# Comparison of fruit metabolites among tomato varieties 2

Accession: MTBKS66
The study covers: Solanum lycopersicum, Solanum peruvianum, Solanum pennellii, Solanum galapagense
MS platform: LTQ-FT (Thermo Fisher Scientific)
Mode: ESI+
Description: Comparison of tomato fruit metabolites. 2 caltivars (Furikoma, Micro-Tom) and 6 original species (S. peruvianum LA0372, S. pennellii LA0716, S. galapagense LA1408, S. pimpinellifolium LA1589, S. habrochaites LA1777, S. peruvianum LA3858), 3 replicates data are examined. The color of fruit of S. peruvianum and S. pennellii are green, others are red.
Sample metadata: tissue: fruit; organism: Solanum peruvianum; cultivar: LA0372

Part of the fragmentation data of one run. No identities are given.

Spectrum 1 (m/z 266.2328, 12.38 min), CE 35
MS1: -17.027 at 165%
(237.974,1.00); (202.007,0.63); (257.065,0.19); (248.202,0.17); (174.064,0.15); (166.109,0.13)
(191.992,0.08); (222.241,0.07); (167.091,0.07); (250.928,0.07); (193.025,0.07); (207.912,0.07)
(220.204,0.06); (239.005,0.06); (195.092,0.05); (249.872,0.05); (221.215,0.04); (203.208,0.03)

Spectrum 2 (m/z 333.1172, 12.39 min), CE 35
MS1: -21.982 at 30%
(315.093,1.00); (287.087,0.61); (171.197,0.29); (273.118,0.20); (297.114,0.17); (133.145,0.13)
(200.943,0.11); (185.199,0.11); (316.035,0.10); (298.192,0.09); (271.092,0.09); (317.980,0.09)
(323.987,0.09); (266.309,0.07); (288.021,0.07); (123.062,0.06); (255.008,0.06); (291.890,0.06)
(183.156,0.05); (320.814,0.05); (272.034,0.04); (244.254,0.04)

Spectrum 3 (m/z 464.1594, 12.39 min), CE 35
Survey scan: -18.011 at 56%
(181.105,1.00); (137.109,0.21); (301.857,0.21); (151.130,0.16); (284.195,0.04); (343.012,0.03)

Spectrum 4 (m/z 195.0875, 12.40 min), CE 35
(138.107,1.00); (154.042,0.04); (177.223,0.03); (167.084,0.03)

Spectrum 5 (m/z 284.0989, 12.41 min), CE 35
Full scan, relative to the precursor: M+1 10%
(152.071,1.00)

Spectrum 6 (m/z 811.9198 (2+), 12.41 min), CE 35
(737.458,1.00); (680.963,0.50); (736.689,0.38); (788.997,0.27); (680.245,0.26); (1166.551,0.20)
(723.206,0.16); (667.111,0.14); (1165.428,0.10); (794.112,0.10); (1223.486,0.09); (1164.484,0.06)
(666.244,0.05); (728.116,0.05); (1067.509,0.05); (1066.578,0.05); (802.667,0.04); (1167.525,0.04)
(1222.565,0.04); (728.980,0.03); (996.479,0.03)

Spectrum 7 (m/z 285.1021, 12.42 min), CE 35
(153.057,1.00); (152.072,0.84)

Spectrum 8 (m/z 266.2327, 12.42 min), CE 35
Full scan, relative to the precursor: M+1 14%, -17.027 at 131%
(238.009,1.00); (202.138,0.73); (256.998,0.29); (248.161,0.27); (257.924,0.22); (249.004,0.21)
(220.203,0.20); (166.107,0.19); (251.139,0.13); (167.079,0.13); (174.014,0.12); (225.129,0.10)
(235.998,0.09); (192.041,0.09); (222.236,0.08); (212.856,0.08); (230.136,0.06); (195.206,0.05)
(145.073,0.05); (138.145,0.05); (185.032,0.04); (119.147,0.03)

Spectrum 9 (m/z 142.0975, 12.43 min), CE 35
(97.988,1.00); (124.121,0.10); (96.061,0.05)

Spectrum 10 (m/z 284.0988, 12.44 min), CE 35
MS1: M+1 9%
(152.055,1.00)

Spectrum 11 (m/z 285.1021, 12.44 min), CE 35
(153.094,1.00); (152.103,0.79)

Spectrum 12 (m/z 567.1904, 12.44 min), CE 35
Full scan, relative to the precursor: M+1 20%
(284.037,1.00); (453.094,0.05); (512.030,0.04); (549.243,0.04); (435.087,0.04)

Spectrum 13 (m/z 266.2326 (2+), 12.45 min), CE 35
(237.988,1.00); (202.075,0.54); (248.156,0.22); (257.350,0.17); (249.097,0.16); (220.242,0.14)
(174.113,0.11); (167.095,0.10); (166.093,0.08); (150.252,0.07); (239.021,0.07); (251.129,0.06)
(225.211,0.06); (195.169,0.05); (138.047,0.05); (310.316,0.04); (223.157,0.04); (242.683,0.04)
(244.162,0.04); (259.590,0.04); (203.093,0.04); (231.260,0.03)

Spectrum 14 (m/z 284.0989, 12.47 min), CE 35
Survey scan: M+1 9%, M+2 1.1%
(152.067,1.00)

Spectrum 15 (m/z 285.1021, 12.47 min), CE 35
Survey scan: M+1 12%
(153.065,1.00); (152.072,0.85)

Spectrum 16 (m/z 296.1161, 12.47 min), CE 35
(278.139,1.00); (260.078,0.14); (261.079,0.05)

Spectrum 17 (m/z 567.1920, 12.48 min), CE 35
(284.045,1.00); (549.070,0.10); (435.258,0.06); (553.903,0.06); (531.278,0.05); (402.810,0.05)
(195.105,0.04); (550.401,0.03); (437.054,0.03); (446.353,0.03)

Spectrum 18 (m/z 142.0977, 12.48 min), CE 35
(98.026,1.00); (124.022,0.27); (114.082,0.10); (125.120,0.08); (100.128,0.07); (133.096,0.05)
(96.979,0.04)

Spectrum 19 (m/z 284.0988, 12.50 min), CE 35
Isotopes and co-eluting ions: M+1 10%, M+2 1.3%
(152.046,1.00)

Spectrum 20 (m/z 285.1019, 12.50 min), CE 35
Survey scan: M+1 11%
(153.072,1.00); (152.073,0.86); (267.210,0.04)

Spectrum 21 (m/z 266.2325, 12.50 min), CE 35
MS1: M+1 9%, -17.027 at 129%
(237.959,1.00); (201.974,0.66); (248.176,0.32); (257.147,0.27); (257.849,0.17); (166.136,0.12)
(220.196,0.11); (249.018,0.08); (225.106,0.06); (175.117,0.06); (239.241,0.05); (222.983,0.05)
(195.112,0.04); (229.893,0.04); (251.252,0.04); (167.066,0.04); (119.093,0.03); (174.117,0.03)

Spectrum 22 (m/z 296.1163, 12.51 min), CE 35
(278.113,1.00); (260.156,0.16); (261.175,0.04)

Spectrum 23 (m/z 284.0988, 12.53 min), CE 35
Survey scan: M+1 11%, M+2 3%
(152.092,1.00)

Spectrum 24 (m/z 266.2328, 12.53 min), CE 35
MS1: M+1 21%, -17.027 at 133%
(238.069,1.00); (201.950,0.61); (257.189,0.26); (248.147,0.15); (166.200,0.10); (221.993,0.09)
(167.089,0.09); (229.975,0.08); (249.128,0.07); (251.081,0.07); (220.114,0.07); (194.810,0.06)
(257.978,0.06); (175.093,0.05); (203.097,0.05); (224.868,0.05); (222.907,0.04); (239.091,0.04)
(242.862,0.04)

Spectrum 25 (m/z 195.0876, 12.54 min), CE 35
(138.093,1.00); (154.045,0.04); (177.102,0.03)

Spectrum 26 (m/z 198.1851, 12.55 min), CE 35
(180.045,1.00); (97.056,0.73); (107.129,0.50); (81.080,0.35); (114.152,0.31); (69.086,0.30)
(93.126,0.28); (128.123,0.22); (166.153,0.08); (71.105,0.05); (140.161,0.04); (188.805,0.04)
(181.041,0.04)

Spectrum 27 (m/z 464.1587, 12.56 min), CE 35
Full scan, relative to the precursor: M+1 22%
(181.066,1.00); (137.051,0.24); (301.914,0.20); (151.079,0.15); (284.068,0.04)

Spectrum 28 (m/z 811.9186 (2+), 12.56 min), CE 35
(737.573,1.00); (736.846,0.82); (680.955,0.58); (789.007,0.31); (680.138,0.25); (723.256,0.20)
(1166.493,0.19); (1165.427,0.17); (794.065,0.17); (667.018,0.12); (1067.526,0.11); (1164.537,0.09)
(1222.609,0.08); (1223.606,0.08); (666.409,0.06); (1066.499,0.06); (802.477,0.06); (1167.552,0.05)
(738.423,0.05); (728.577,0.05); (1065.643,0.05); (1221.556,0.04)

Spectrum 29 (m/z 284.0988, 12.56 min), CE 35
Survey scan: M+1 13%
(152.104,1.00)

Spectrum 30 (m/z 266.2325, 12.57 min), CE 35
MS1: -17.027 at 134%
(237.957,1.00); (201.963,0.60); (248.231,0.22); (225.044,0.16); (257.026,0.15); (223.194,0.13)
(239.051,0.12); (230.158,0.12); (257.909,0.11); (250.887,0.10); (174.027,0.09); (203.155,0.08)
(249.062,0.06); (166.141,0.05); (243.922,0.05); (220.270,0.05); (226.234,0.05); (195.165,0.04)
(222.122,0.03)

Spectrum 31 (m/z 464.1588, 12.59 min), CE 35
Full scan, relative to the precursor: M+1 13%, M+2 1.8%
(181.122,1.00); (137.108,0.24); (301.853,0.19); (151.170,0.15); (284.151,0.04)

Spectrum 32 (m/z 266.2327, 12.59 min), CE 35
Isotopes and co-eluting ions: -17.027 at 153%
(238.031,1.00); (202.023,0.54); (220.094,0.24); (248.120,0.21); (166.161,0.15); (225.004,0.12)
(230.089,0.12); (173.989,0.11); (249.003,0.09); (221.954,0.09); (251.105,0.08); (223.253,0.07)
(195.170,0.06); (193.957,0.06); (167.078,0.06); (185.031,0.06); (260.062,0.05); (203.159,0.04)
(242.800,0.04); (189.943,0.03)

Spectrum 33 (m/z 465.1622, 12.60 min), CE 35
(181.110,1.00); (182.099,0.91); (302.945,0.26); (137.039,0.23); (138.138,0.17); (151.145,0.12)
(301.835,0.11); (152.155,0.05); (285.170,0.03)

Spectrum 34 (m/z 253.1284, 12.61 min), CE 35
(208.135,1.00); (235.291,0.84); (163.041,0.67); (207.051,0.51); (216.966,0.42); (136.145,0.32)
(211.977,0.24); (199.056,0.23); (197.061,0.19); (225.035,0.17); (211.135,0.17); (145.176,0.16)
(236.131,0.15); (151.006,0.12); (238.292,0.12); (192.986,0.11); (177.069,0.11); (169.157,0.08)
(209.198,0.08); (175.158,0.07); (236.836,0.07); (110.894,0.06)

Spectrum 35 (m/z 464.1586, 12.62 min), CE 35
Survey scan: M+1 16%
(181.082,1.00); (137.101,0.26); (301.901,0.21); (151.106,0.16); (284.130,0.05)

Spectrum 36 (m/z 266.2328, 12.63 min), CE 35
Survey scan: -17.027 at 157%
(237.954,1.00); (201.919,0.47); (248.162,0.20); (220.229,0.13); (195.191,0.12); (225.041,0.09)
(238.972,0.08); (248.955,0.07); (166.131,0.07); (173.969,0.06); (202.941,0.04); (175.072,0.04)
(208.046,0.04); (167.151,0.04); (168.133,0.04); (251.075,0.04); (230.043,0.04)

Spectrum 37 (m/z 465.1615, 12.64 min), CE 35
(181.075,1.00); (182.055,0.66); (302.986,0.27); (137.025,0.21); (138.147,0.15); (301.949,0.11)
(151.151,0.08); (152.169,0.06); (447.306,0.06); (285.170,0.06)

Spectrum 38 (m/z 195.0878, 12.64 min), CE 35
(138.120,1.00)

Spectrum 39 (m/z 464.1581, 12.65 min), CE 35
(181.071,1.00); (137.154,0.24); (302.056,0.21); (151.086,0.14); (284.105,0.04)

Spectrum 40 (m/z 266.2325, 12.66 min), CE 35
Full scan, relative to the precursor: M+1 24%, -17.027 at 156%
(237.987,1.00); (201.987,0.63); (257.296,0.33); (249.081,0.22); (248.135,0.12); (258.052,0.12)
(166.109,0.10); (230.072,0.10); (173.994,0.08); (222.118,0.08); (167.108,0.07); (251.197,0.07)
(192.030,0.05); (212.212,0.05); (219.992,0.05); (202.908,0.05); (238.960,0.04); (221.203,0.04)
(211.266,0.03); (222.977,0.03); (195.203,0.03)

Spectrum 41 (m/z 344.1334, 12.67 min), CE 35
(182.087,1.00); (165.074,0.18); (136.114,0.08); (224.108,0.04)

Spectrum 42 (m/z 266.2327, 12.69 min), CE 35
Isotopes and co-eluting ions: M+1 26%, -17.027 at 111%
(237.994,1.00); (202.075,0.50); (248.197,0.19); (249.219,0.13); (166.053,0.12); (251.060,0.08)
(223.152,0.08); (194.978,0.07); (250.015,0.06); (220.134,0.06); (234.214,0.05); (239.052,0.05)
(254.291,0.04); (230.083,0.04); (192.087,0.04); (174.099,0.04); (236.106,0.04); (191.101,0.04)
(203.097,0.04); (243.734,0.03); (204.090,0.03); (225.138,0.03)

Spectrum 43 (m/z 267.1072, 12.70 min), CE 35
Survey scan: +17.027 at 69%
(249.188,1.00); (257.974,0.47); (239.022,0.37); (203.013,0.27); (240.055,0.23); (150.154,0.16)
(238.102,0.15); (207.008,0.14); (177.125,0.14); (221.034,0.13); (225.152,0.13); (222.988,0.10)
(244.062,0.10); (231.039,0.08); (202.182,0.08); (157.084,0.08); (104.952,0.07); (250.989,0.07)
(178.099,0.07); (204.226,0.07); (153.121,0.06); (261.163,0.06)

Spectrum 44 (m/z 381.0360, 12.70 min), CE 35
(312.956,1.00); (312.049,0.37)

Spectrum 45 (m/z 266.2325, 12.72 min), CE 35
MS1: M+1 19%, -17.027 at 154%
(238.015,1.00); (202.092,0.70); (248.006,0.20); (257.991,0.19); (257.047,0.14); (167.082,0.09)
(250.962,0.09); (222.085,0.08); (223.162,0.07); (224.941,0.07); (239.024,0.07); (119.033,0.06)
(248.992,0.05); (220.087,0.04); (174.014,0.04); (185.019,0.03); (138.123,0.03); (199.135,0.03)

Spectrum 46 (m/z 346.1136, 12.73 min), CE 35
(184.158,1.00); (166.067,0.15)

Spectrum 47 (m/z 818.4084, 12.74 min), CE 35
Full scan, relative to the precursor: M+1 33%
(786.590,1.00); (680.037,0.53); (736.280,0.50); (777.753,0.21); (736.884,0.20); (744.544,0.19)
(665.925,0.15); (778.412,0.14); (801.530,0.12); (800.813,0.08); (642.312,0.08); (722.910,0.06)
(687.994,0.06); (808.467,0.05); (472.214,0.05); (679.236,0.05); (727.559,0.05); (455.092,0.04)
(722.261,0.04); (415.184,0.04); (571.215,0.03)

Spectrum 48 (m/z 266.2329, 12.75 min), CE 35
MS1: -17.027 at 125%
(237.977,1.00); (202.044,0.54); (257.838,0.26); (248.086,0.21); (256.979,0.18); (249.170,0.15)
(195.122,0.12); (239.222,0.10); (166.158,0.10); (222.197,0.09); (259.710,0.09); (203.117,0.07)
(167.094,0.07); (221.106,0.07); (228.912,0.05); (138.150,0.04); (223.001,0.04); (250.968,0.03)
(175.172,0.03)

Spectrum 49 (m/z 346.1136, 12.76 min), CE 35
(184.079,1.00); (166.029,0.15)

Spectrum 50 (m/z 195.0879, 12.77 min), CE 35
(138.077,1.00); (154.046,0.05)

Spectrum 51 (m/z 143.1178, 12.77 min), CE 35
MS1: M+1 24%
(125.018,1.00); (102.025,0.26); (134.034,0.05); (98.978,0.03)

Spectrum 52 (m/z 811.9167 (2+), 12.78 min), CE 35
(737.214,1.00); (680.999,0.43); (788.981,0.32); (680.303,0.30); (737.884,0.21); (666.630,0.19)
(1166.519,0.15); (723.509,0.12); (736.276,0.12); (794.434,0.11); (1165.558,0.11); (1066.508,0.08)
(1223.505,0.07); (1067.542,0.05); (1167.613,0.05); (722.724,0.05); (1222.412,0.05); (793.807,0.05)
(1164.667,0.05); (681.886,0.04); (1065.484,0.03); (728.328,0.03)

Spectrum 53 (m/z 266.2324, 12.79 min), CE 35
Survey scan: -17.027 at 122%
(237.986,1.00); (202.023,0.56); (257.221,0.37); (258.260,0.22); (248.182,0.22); (239.124,0.14)
(222.148,0.12); (249.158,0.11); (230.059,0.09); (195.192,0.08); (174.050,0.08); (166.976,0.07)
(166.114,0.07); (220.140,0.06); (225.122,0.06); (175.077,0.05); (120.104,0.05); (249.852,0.04)
(208.122,0.03); (251.030,0.03)

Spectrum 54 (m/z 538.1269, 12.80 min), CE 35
(333.997,1.00); (409.097,0.61); (306.117,0.13); (520.070,0.09); (231.122,0.08); (317.121,0.07)

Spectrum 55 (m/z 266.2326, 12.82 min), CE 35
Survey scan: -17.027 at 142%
(238.007,1.00); (202.066,0.52); (257.107,0.21); (248.037,0.19); (250.867,0.15); (257.842,0.13)
(223.063,0.12); (166.137,0.10); (259.708,0.09); (242.811,0.08); (249.067,0.08); (195.149,0.06)
(219.922,0.05); (138.073,0.05); (210.173,0.05); (222.276,0.05); (238.945,0.04); (167.155,0.04)
(219.060,0.04); (192.212,0.04); (173.961,0.03)

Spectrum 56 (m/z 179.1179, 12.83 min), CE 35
(158.168,1.00); (161.053,0.64); (147.118,0.36); (166.860,0.30); (151.056,0.26); (138.053,0.25)
(133.099,0.22); (161.961,0.11); (90.916,0.11); (137.116,0.09); (170.204,0.09); (121.100,0.08)
(115.990,0.06); (135.066,0.05); (143.131,0.05)

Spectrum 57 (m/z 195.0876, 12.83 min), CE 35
(138.089,1.00); (154.024,0.05); (177.149,0.03)

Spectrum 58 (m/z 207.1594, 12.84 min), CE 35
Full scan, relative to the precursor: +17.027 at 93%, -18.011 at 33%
(151.061,1.00); (161.089,0.17); (189.017,0.14); (175.068,0.05); (177.099,0.03); (143.110,0.03)

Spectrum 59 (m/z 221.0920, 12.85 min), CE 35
(203.094,1.00); (175.075,0.54); (204.074,0.03)

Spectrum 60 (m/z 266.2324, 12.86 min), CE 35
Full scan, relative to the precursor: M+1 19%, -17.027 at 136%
(237.954,1.00); (202.063,0.47); (257.170,0.35); (219.999,0.14); (174.076,0.11); (249.246,0.10)
(222.065,0.09); (248.203,0.09); (167.111,0.09); (258.050,0.08); (192.208,0.08); (195.078,0.07)
(251.017,0.06); (166.145,0.06); (210.125,0.06); (223.122,0.05); (185.092,0.04); (239.136,0.04)
(194.121,0.04); (186.915,0.04); (203.238,0.03); (196.995,0.03)

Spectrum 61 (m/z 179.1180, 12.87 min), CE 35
(158.162,1.00); (161.092,0.80); (147.144,0.42); (151.113,0.38); (138.065,0.36); (166.952,0.26)
(91.037,0.21); (137.113,0.20); (162.100,0.17); (135.110,0.13); (159.021,0.12); (119.143,0.10)
(129.166,0.09); (123.088,0.06); (167.794,0.05); (121.098,0.05); (103.096,0.04)

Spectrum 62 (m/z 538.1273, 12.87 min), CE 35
(334.043,1.00); (409.027,0.62); (306.064,0.14); (520.073,0.11); (231.099,0.07); (317.103,0.06)

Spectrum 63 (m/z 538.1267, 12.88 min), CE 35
(333.993,1.00); (409.046,0.67); (306.122,0.14); (520.292,0.11); (231.151,0.08); (317.024,0.06)
